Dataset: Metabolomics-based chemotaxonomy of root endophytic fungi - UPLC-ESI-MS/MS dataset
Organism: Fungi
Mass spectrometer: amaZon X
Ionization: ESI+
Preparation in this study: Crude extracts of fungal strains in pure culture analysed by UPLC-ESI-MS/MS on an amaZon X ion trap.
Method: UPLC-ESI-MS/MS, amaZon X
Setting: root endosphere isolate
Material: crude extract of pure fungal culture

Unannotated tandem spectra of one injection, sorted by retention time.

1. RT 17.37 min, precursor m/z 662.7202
strong (>30%): 336.136 549.244 550.234 607.355
medium (5-30%): 218.112 337.145 354.197 449.231 450.213 495.222 551.293 552.241 608.317
weak (<5%): 236.166 338.238 435.224 481.313 489.365 496.094 508.366 618.334 652.249

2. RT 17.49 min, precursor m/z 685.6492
strong (>30%): 429.068 640.302 641.293
medium (5-30%): 196.113 355.073 430.038 431.073 612.327 642.325 683.425
weak (<5%): 214.088 284.978 355.964 527.319 617.609 621.293 652.505 666.194 668.511 672.337 674.911 678.144

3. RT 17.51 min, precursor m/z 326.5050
strong (>30%): 186.228
medium (5-30%): 184.217 187.234 232.914 239.208 265.308 324.701
weak (<5%): 161.084 191.894 231.084 275.209 283.981 297.147 302.788 304.216 308.122 312.087 321.848 324.027

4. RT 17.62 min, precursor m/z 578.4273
strong (>30%): 296.339 560.547 561.637
medium (5-30%): 265.234 297.299 314.301 531.247 562.541 576.406
weak (<5%): 239.019 247.169 282.195 300.991 315.299 537.023 549.722 554.541 556.742 561.233 566.028 571.429 572.110

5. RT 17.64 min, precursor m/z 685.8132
strong (>30%): 429.043 430.038 640.306
medium (5-30%): 355.023 356.000 357.009 359.063 366.269 431.028 432.035 641.359 683.337
weak (<5%): 196.116 324.928 360.004 393.258 458.189 628.116 642.303 667.518 669.556 675.831

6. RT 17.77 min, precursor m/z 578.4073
strong (>30%): 296.303 560.539 561.514
medium (5-30%): 297.321 314.341 559.789 561.673 562.621 576.345
weak (<5%): 247.253 265.180 282.256 315.368 337.194 496.292 531.810 533.584 537.047 537.469 537.917 539.210 570.199

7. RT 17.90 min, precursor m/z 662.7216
strong (>30%): 336.172 449.239 549.277 551.246 607.288
medium (5-30%): 218.136 337.190 354.194 450.202 495.181 496.190 550.271 552.246 608.317
weak (<5%): 236.132 338.151 451.318 467.274 607.742 641.411 642.661 643.212

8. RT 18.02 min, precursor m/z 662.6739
strong (>30%): 336.142 449.245 549.229 551.250 607.306
medium (5-30%): 337.132 354.166 450.272 495.234 550.254 552.287 608.297
weak (<5%): 218.094 236.121 496.219 553.172 619.399 639.713 640.023 641.181 643.377 647.248

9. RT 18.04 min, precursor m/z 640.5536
strong (>30%): 196.129 214.101
medium (5-30%): 197.164 215.104 427.221 428.195 445.139 527.264 581.491 591.654 593.716 612.284 616.378 617.462 617.992 620.715 622.790
weak (<5%): 509.128 599.941 603.817 619.297 638.428

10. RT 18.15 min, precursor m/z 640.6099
strong (>30%): 196.118 214.116 527.286 593.677
medium (5-30%): 197.080 215.132 427.253 428.240 509.745 540.569 541.683 580.461 594.476 594.737 595.663 606.163 612.335 614.751 615.875 616.945 621.440 622.584

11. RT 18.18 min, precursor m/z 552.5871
strong (>30%): 361.887
medium (5-30%): 359.870 362.914 455.220 472.570 473.054 473.717 475.222 490.348 490.755 491.036 491.324 491.750 492.092 492.375 494.041 494.717 495.590 523.113 523.529 523.779 524.106

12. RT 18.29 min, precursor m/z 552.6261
strong (>30%): 361.914
medium (5-30%): 359.885 362.881 471.229 472.902 473.567 474.763 477.685 490.040 490.458 490.997 491.471 491.868 492.216 492.449 492.785 493.546 494.715 495.364 522.777 523.395 523.813
